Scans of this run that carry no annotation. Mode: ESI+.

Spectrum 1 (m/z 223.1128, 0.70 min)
116.9977,6|118.0669,7|119.0730,19|120.0093,4|120.0802,32|121.0827,5|122.9143,5|129.0604,7|132.0429,6|132.9749,7|158.0941,7|159.0803,5|159.0992,9|169.9746,5|176.0704,21|176.1072,100|176.9732,4|177.1100,15|194.0279,4|198.9995,5|199.1436,6|210.1464,4|214.1122,5|217.9769,7|223.1117,15

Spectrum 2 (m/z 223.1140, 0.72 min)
113.9587,5|117.0509,6|117.0720,9|119.0516,5|120.0775,21|121.0866,7|130.0634,5|130.9705,4|131.0348,5|149.0228,5|149.0544,6|158.0351,5|158.0928,16|158.9788,6|159.0907,5|169.0385,5|176.0322,6|176.0639,4|176.1061,100|177.1121,15|183.0226,4|205.0876,5|223.1107,17

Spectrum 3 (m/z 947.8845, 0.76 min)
126.0532,11|138.0531,13|168.0681,24|186.0611,9|204.0867,100|205.0915,17|290.1506,10|328.0972,18|366.1496,11|367.0950,10|367.9337,10|506.7453,8|509.1905,8|519.2765,8|533.2114,9|549.7521,10|596.8404,8|601.3834,8|621.8427,10|677.9818,9|680.4849,9|711.8039,9|714.5647,14|715.4836,10|734.5234,9|750.8234,10|755.3305,9|764.8100,9|775.8554,11|811.8709,10|814.8760,10|826.2905,8|851.7786,13|853.9899,12|860.9107,9|944.8759,9

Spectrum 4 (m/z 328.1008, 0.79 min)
88.9933,8|108.0450,8|167.0147,8|194.9784,5|211.1465,14|221.1367,6|230.1675,6|250.0645,5|262.1461,6|268.2682,5|273.0930,6|280.0684,9|283.2004,7|286.8722,8|286.8990,6|287.1238,6|297.1638,5|310.1923,6|326.2472,8|328.1019,100

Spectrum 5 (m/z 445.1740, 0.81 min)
114.0889,13|140.0697,100|148.9303,6|160.0301,5|166.0809,6|169.0524,5|176.0004,7|193.9806,5|197.0214,8|215.1396,9|250.8663,7|275.0132,13|278.8930,5|315.0987,8|317.9903,7|320.0611,5|321.0400,6|342.9814,8|348.9301,9|353.9683,8|357.0532,7|359.1584,6|396.1529,7|397.2347,9|412.9504,6|426.3213,9|428.8866,7|442.1455,9|443.2766,5|443.3276,27

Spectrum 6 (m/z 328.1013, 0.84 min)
121.1051,12|122.0628,9|132.0460,7|146.9897,6|156.0773,8|171.9575,7|176.0367,7|195.0611,7|199.0369,5|203.1091,11|215.1323,8|215.9146,6|221.0089,9|254.9672,5|256.9930,6|268.0809,9|281.0621,9|284.0303,8|285.1895,6|286.0792,5|292.0721,6|302.8924,7|305.0487,7|310.1336,5|311.3023,10|322.0225,8|328.0997,100

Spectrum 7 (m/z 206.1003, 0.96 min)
118.0651,12|132.0789,7|144.0797,9|146.0602,45|147.0636,7|159.0928,8|170.0616,6|188.0700,100|189.0736,9

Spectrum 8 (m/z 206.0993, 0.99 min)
118.0642,12|132.0808,5|144.0804,8|146.0599,25|159.0920,8|188.0708,100|189.0731,14

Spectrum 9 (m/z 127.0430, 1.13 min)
82.0356,23|84.9582,100|102.9696,36|105.0198,30|120.9813,41

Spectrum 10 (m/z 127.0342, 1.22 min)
81.0716,7|84.0454,11|84.9587,100|102.9708,10|108.0473,4|109.0272,5|111.9951,7|120.9779,10

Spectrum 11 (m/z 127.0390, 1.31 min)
82.0699,4|84.0507,4|84.9593,26|100.0750,3|102.9697,8|112.0290,4|113.0148,5|120.9822,3|127.0389,100

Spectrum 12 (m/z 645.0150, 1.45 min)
215.0257,34|267.0896,32|308.8727,45|339.2173,27|350.0250,37|384.1087,23|385.0257,30|387.2405,26|426.4092,26|443.1806,22|444.1652,27|446.7845,22|450.4554,29|462.5313,30|466.2555,41|466.7957,29|477.9329,23|489.4755,52|497.9775,34|528.8508,26|530.2352,33|540.8046,41|553.0510,34|569.2537,28|586.8905,21|622.0211,24|642.6133,43|645.0162,100

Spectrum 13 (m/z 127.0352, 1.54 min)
82.0674,2|84.9596,36|98.9796,4|98.9998,3|102.9709,2|109.0248,3|112.9655,2|120.9786,6|121.9519,4|127.0385,100

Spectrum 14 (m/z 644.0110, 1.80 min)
158.0226,10|176.1301,8|291.8668,8|310.9081,6|310.9724,7|342.0400,7|372.8732,8|373.3340,8|394.9856,10|395.0952,7|400.9662,6|401.3813,11|418.9254,9|424.8921,7|459.2236,6|479.6895,6|480.1195,6|483.2997,7|492.0459,7|498.2158,11|509.0828,8|511.8301,12|525.5948,12|538.0816,6|543.2684,7|549.0110,7|556.4682,7|562.9083,5|570.4111,7|586.5297,12|589.0782,9|614.3182,11|631.1901,9|640.9984,5|641.4894,9|644.0110,100

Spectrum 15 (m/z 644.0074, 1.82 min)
116.0687,5|218.9361,5|220.0221,6|227.9556,7|272.1666,9|279.9234,5|284.9833,6|316.9372,5|325.6734,6|329.0667,7|364.0256,9|366.8690,5|405.7964,8|406.9315,7|422.5086,9|427.0944,6|430.8448,5|451.0575,8|467.9129,7|474.6897,6|486.5276,5|489.6754,8|506.8056,6|513.0147,6|520.9883,10|536.2216,7|555.0530,5|575.9831,6|584.2169,7|592.9443,8|602.0252,7|602.1793,9|621.9972,5|641.0361,5|641.3434,7|644.0117,100

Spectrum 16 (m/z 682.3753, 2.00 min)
126.0535,7|141.1038,15|169.0985,30|169.1317,16|186.0726,6|190.0723,5|217.1149,9|248.0772,5|266.1544,23|294.1802,13|316.1819,5|318.1694,10|337.2030,5|395.2263,7|422.2103,5|447.4334,5|448.2658,6|454.4461,5|466.2604,17|470.6744,10|484.4025,5|484.8647,5|524.6463,6|532.8748,5|534.9719,6|541.3923,8|551.8103,5|565.2090,6|571.6724,5|577.1689,5|589.9174,5|592.6805,6|608.0475,6|608.2028,5|610.0233,6|682.3738,100

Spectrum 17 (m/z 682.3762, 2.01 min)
126.0555,5|138.0527,5|141.1030,8|144.0696,4|169.0973,24|169.1447,4|186.0723,4|197.1298,7|217.1174,7|266.1532,12|278.1530,4|287.0233,4|294.1724,4|298.0921,4|318.1691,8|337.2320,6|351.1990,4|354.9204,4|366.1443,6|367.2309,5|377.2146,4|378.2193,5|387.2140,5|395.2239,5|402.0869,4|448.2608,6|466.2718,12|466.4333,4|472.2488,4|490.8336,4|496.7311,5|501.6649,4|577.2079,6|611.3452,5|613.3074,5|682.3772,100

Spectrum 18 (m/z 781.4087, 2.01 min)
138.0567,8|141.1012,6|144.0636,8|169.1000,9|170.0995,7|171.1126,13|187.1088,19|199.1103,13|229.1229,14|230.1130,14|284.0409,6|339.1989,8|355.2022,21|356.2023,22|365.0517,9|367.1881,14|368.2095,9|409.1077,8|411.8226,7|427.2098,8|453.2466,7|456.2855,7|457.2338,10|480.0764,8|511.7318,9|512.4147,8|553.2960,24|567.3185,13|578.2845,9|582.8027,7|595.2993,7|622.0219,7|639.0941,8|656.5336,10|760.0754,8|781.4092,100

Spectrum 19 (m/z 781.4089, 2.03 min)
141.1008,6|168.0637,8|171.1153,12|182.1071,7|187.1081,46|199.1093,11|209.0973,11|227.0825,6|267.1286,6|271.1458,6|278.1510,9|333.0393,5|355.1973,24|367.1993,16|464.2280,7|466.8729,7|470.7614,5|475.4645,6|491.9525,6|506.2856,9|535.3046,10|553.3065,12|554.2897,6|554.3210,6|578.5646,6|595.3011,12|598.8655,6|613.5509,6|630.4810,7|633.2581,7|666.0726,6|674.9859,8|681.4957,7|692.2258,6|699.2827,7|781.4075,100

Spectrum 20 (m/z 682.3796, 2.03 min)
84.0444,7|120.0633,6|126.0513,11|141.1026,43|169.0969,37|170.1002,18|187.1036,6|193.0527,10|195.1155,8|197.1318,7|217.1234,13|245.0709,7|254.1396,8|266.1495,12|266.1906,12|309.1776,9|337.1010,9|337.2143,10|351.2843,7|365.2165,19|369.2116,8|395.2325,16|439.2924,7|441.9796,9|448.2481,16|465.8315,7|466.2638,38|487.1215,9|515.2635,6|557.8888,6|567.3205,9|589.0986,11|611.3509,19|618.2453,7|621.8969,7|682.3705,100

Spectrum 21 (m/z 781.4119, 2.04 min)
83.0207,6|141.1052,5|157.0849,7|187.1067,28|199.1074,27|201.1311,5|211.1001,6|229.1184,12|258.1398,9|284.1602,5|299.1556,5|326.1733,6|339.2103,6|355.1964,21|367.1977,12|368.4445,9|391.1148,6|427.2183,8|431.0737,5|439.0141,6|443.0288,5|453.2332,5|487.0195,6|520.2419,6|533.6396,7|551.2997,6|552.1982,6|553.3176,5|560.8540,7|587.2120,6|595.3000,11|652.2383,9|663.0773,7|763.3931,7|779.7791,7|781.4115,100

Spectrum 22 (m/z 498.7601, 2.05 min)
159.0787,25|159.1103,7|168.0383,7|173.1329,5|195.9573,6|201.1198,10|202.0056,6|217.1106,10|223.1197,5|258.1555,5|270.0789,6|272.1592,9|286.1761,12|305.1046,5|305.6735,9|312.1075,5|316.1826,7|339.2239,5|344.0845,7|348.0948,5|379.4193,6|387.2211,18|408.1513,8|410.7467,9|419.7270,100|419.7843,7|420.0080,6|420.2258,49|420.5100,6|420.6852,7|420.7354,13|430.5224,5|453.2179,10|472.2182,6|475.2226,6|498.7552,12

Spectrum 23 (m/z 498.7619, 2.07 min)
137.0011,10|159.0788,10|159.1103,11|163.0393,8|184.0112,10|187.1093,13|199.1060,8|201.1213,16|202.1271,15|217.1163,13|260.9922,10|279.1202,9|287.1769,10|305.0639,8|319.9523,9|322.8809,10|331.1469,8|338.1032,10|362.7520,16|382.9650,9|387.2224,19|410.7119,12|413.7982,8|417.9771,9|419.7241,100|419.8687,9|420.1549,11|420.2239,59|420.7300,21|421.7316,11|428.5092,9|431.2318,11|437.8387,13|476.7654,12|496.2442,8|498.7632,28

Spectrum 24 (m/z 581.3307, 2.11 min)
114.0904,7|138.0536,7|169.0975,20|169.1366,11|170.9029,6|187.1106,8|196.1189,7|197.1248,6|205.1171,7|213.1270,34|217.1171,10|238.1611,7|296.1592,9|298.1830,15|337.3947,6|365.2168,8|367.2499,8|372.0682,6|385.0395,7|388.9514,7|389.1806,7|391.0031,6|413.2473,7|419.1258,6|438.2699,9|441.0777,7|448.2528,8|457.4467,6|466.2675,25|500.5773,7|510.2911,15|532.3669,7|535.1140,9|537.1205,6|579.2873,7|581.3304,100

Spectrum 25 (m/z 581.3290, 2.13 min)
124.0762,3|138.0616,3|141.1021,3|167.1181,3|169.0994,12|169.1382,3|195.1108,4|197.1306,6|204.1022,3|213.1238,13|217.1157,3|234.9328,3|241.0803,4|266.1559,3|296.1863,3|298.1797,8|319.0832,3|332.7868,3|337.2313,4|338.2159,3|352.2004,3|363.0549,4|365.2202,8|378.0490,3|395.2268,6|408.4600,3|413.2402,3|420.3584,3|422.2481,3|439.2716,4|448.2523,3|466.2632,16|467.2693,4|484.2724,3|510.2966,9|581.3276,100

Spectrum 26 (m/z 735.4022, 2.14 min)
126.0552,3|138.0541,6|141.1036,12|167.1159,5|169.0969,13|177.0626,4|195.0971,5|197.1314,3|204.0838,5|266.1516,8|266.1726,8|268.1623,3|274.1411,19|294.1819,6|300.3694,3|337.2314,5|338.2270,3|349.4205,4|365.2178,4|366.2313,3|371.1948,54|379.1541,4|424.1506,5|462.2724,8|527.9544,3|536.1611,4|536.5126,4|536.6279,3|551.2266,3|601.8720,4|630.0967,3|642.2731,3|664.3318,3|664.3740,6|732.6931,4|735.4044,100

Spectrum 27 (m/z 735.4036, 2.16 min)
141.1024,5|167.1148,3|169.0977,13|195.1122,6|266.1519,10|267.1547,7|274.1396,9|275.1435,6|294.1821,4|337.2264,11|365.2195,7|371.1930,48|372.1943,14|373.0456,2|487.1144,3|661.3751,2|664.3455,5|735.4038,100

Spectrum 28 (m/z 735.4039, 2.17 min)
141.1017,5|169.0962,14|171.1094,4|195.1138,3|199.1117,4|256.1294,3|266.1491,11|274.1389,8|294.1803,2|337.2227,7|365.2176,5|371.1932,52|372.1949,8|373.1990,3|462.2750,3|664.3611,3|735.4048,100

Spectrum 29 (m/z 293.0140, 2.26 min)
114.0381,3|120.0798,3|132.0402,2|143.0328,2|144.9797,3|151.0773,4|158.0839,3|159.0077,4|175.0319,2|186.0942,3|201.1233,3|202.0380,3|203.0655,3|210.0993,5|215.0157,3|218.9395,3|237.0258,3|238.0105,3|241.0400,3|249.0199,2|249.1007,3|249.1864,2|251.1493,3|256.0079,3|256.2647,3|260.0678,3|269.0158,4|270.1988,4|274.9814,3|275.0850,3|276.0919,3|291.0619,3|291.1239,4|293.0166,100

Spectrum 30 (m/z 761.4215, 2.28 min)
83.0145,3|126.0577,4|155.0800,4|182.0477,3|195.0910,4|204.0888,5|217.1184,16|218.1138,5|252.1361,12|253.1354,4|266.1835,5|267.1884,4|293.6843,3|314.1729,26|315.1734,7|328.9265,4|419.2324,7|420.2624,4|429.1077,4|445.2504,4|448.2627,8|449.2560,4|469.6810,4|472.9663,3|558.1479,4|569.5286,5|573.4022,4|597.0114,3|600.3958,4|607.3527,8|619.3340,6|622.9487,4|648.1312,3|678.3964,4|682.6614,3|761.4241,100

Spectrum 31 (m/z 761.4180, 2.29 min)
127.0856,7|147.0460,7|155.0822,24|177.0537,4|195.1114,7|204.0890,14|213.0267,5|217.1173,9|219.1186,4|252.1324,12|314.1693,35|349.1902,10|363.2427,5|390.6501,5|417.3771,8|420.2601,8|422.2578,5|424.9038,6|432.3014,5|448.2614,11|448.3282,7|498.4042,5|519.6754,5|566.5242,7|588.9535,5|604.5620,7|607.3489,15|624.0145,5|644.0179,8|645.2028,5|648.6071,5|649.9011,5|678.7808,5|711.6123,5|744.3186,5|761.4217,100

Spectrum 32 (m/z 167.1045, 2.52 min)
84.9591,64|95.0853,5|101.0932,6|102.9714,20|115.9659,4|120.9805,8|122.0626,8|124.0898,7|125.9624,5|125.9857,19|126.9703,4|126.9872,4|131.0482,3|133.0499,6|134.1093,5|140.0584,4|143.9990,22|149.0211,10|150.0461,3|153.0032,5|162.0090,15|163.0095,6|167.1015,100

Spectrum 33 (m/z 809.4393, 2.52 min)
138.0549,6|141.1025,10|155.0824,10|171.1136,5|181.1000,11|186.0727,9|199.1107,18|201.1169,6|204.0968,6|215.1383,100|229.1149,6|230.1284,7|268.1789,6|278.1445,16|296.1597,6|298.1355,6|326.3952,6|339.2044,8|367.1959,15|383.1816,8|383.2256,22|390.0127,6|422.1533,6|443.9853,6|450.2769,6|493.2914,6|520.5024,7|560.2918,6|581.3334,24|582.3339,9|609.3746,6|638.9756,6|650.5822,6|716.1881,6|734.7224,6|809.4468,89

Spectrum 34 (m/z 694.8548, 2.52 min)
116.0484,8|145.0248,9|169.1396,9|204.0822,9|217.1199,35|297.1867,11|308.9465,16|314.1724,100|315.1818,14|335.1088,8|337.1921,12|368.1369,11|383.0576,10|417.0737,12|443.0351,8|451.8633,9|479.2701,9|480.0811,10|492.5448,8|494.2867,7|507.4396,11|515.2628,10|523.5469,9|543.7716,7|544.3993,9|556.1812,8|580.8126,10|597.7512,8|619.0818,9|623.9482,9|637.1338,10|655.1142,9|655.2745,10|672.0740,9|676.7832,8|694.8487,13

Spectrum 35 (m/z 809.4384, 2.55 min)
126.0583,13|138.0556,12|141.1004,6|168.0642,6|181.0966,13|189.0760,6|199.1093,29|204.0882,7|215.1422,43|216.1423,8|229.1251,6|230.1096,9|355.9926,13|367.2008,34|369.2111,8|372.2134,8|383.2372,9|384.2361,6|393.0818,7|407.1782,6|437.2318,8|446.7845,7|484.2363,6|490.0370,6|512.7068,6|527.3135,6|562.5786,7|581.3317,31|582.3271,6|595.3078,18|633.0952,7|654.0757,6|679.5563,7|723.6238,7|736.2432,6|809.4430,100

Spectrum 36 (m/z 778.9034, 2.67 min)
116.0721,26|167.1242,21|169.0996,16|171.1137,14|187.1141,12|213.1247,100|214.1264,25|217.1183,58|294.1830,22|296.1605,19|322.9354,10|337.2227,17|365.2218,36|366.2222,32|371.6703,11|377.2220,13|395.2315,12|396.2548,13|444.1520,10|468.2005,22|506.2951,10|510.2972,27|511.2873,10|539.2847,11|573.4581,12|612.2746,12|613.5948,11|616.7720,11|617.7180,11|633.1049,11|655.2833,21|671.3205,11|683.3042,10|691.1807,15|721.3136,11|754.3357,12

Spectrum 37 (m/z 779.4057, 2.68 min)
116.0711,31|158.9327,9|167.0792,9|169.0972,8|169.1305,8|199.1055,12|213.0876,11|213.1237,100|214.1251,15|217.1169,71|218.1181,14|266.1452,15|294.1804,24|295.1851,9|337.2265,14|351.2047,11|365.2225,47|366.2291,10|371.1631,9|395.2270,18|429.4546,7|506.3065,13|507.3006,10|510.2927,48|511.2954,15|537.2841,9|558.2348,8|584.2571,8|621.3043,12|671.8439,8|721.3693,55|721.8785,14|722.3768,22|722.8669,11|777.4178,13|779.4026,36

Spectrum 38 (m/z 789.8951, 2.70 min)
127.0356,10|129.0585,9|141.1009,16|160.0268,10|168.0372,12|169.0974,37|195.0933,9|204.0393,9|213.1273,16|214.1250,9|245.1481,14|252.1312,9|266.1549,12|267.1552,12|320.1278,11|337.2180,13|342.2147,16|373.0347,9|415.2330,10|485.2536,10|488.2576,9|503.2668,18|532.2600,10|544.8868,9|572.3210,9|615.1202,9|643.4826,9|650.3501,10|698.6276,9|703.8461,12|722.3732,14|725.2812,10|780.4159,11|787.6023,13|787.9083,25|789.8901,100

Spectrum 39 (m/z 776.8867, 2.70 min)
116.0708,20|140.0696,13|141.0993,36|169.0942,16|169.1326,29|170.1366,13|173.0893,13|195.1130,15|213.1241,100|214.1292,13|217.1160,65|266.1859,14|294.1829,13|295.1942,14|298.1758,14|325.1437,11|362.6744,12|365.2195,43|366.2170,16|395.2274,18|396.2406,13|455.9930,11|474.7173,12|495.8126,11|510.2862,12|561.8977,12|570.3322,15|574.4194,14|651.6656,12|655.3034,17|683.2990,12|684.2972,14|721.3384,21|721.8758,28|722.3746,15|725.9091,12

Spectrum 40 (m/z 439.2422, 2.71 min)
147.0443,75|148.0455,5|204.1021,60|218.1208,5|221.1287,9|274.1922,10|275.1469,4|275.1767,38|292.2011,100|293.2079,18|318.1849,6|367.1766,5|409.4454,4|421.1965,4|422.1592,4|439.2409,48

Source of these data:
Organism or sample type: Homo sapiens
Acquired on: impact
This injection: time: day 12; extract: ethanol-water (9:1); clinical group: healthy; material: feces; method: C18 reverse phase, ESI positive, Maxis Impact HD
Data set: Malawi Legume Study
Accession: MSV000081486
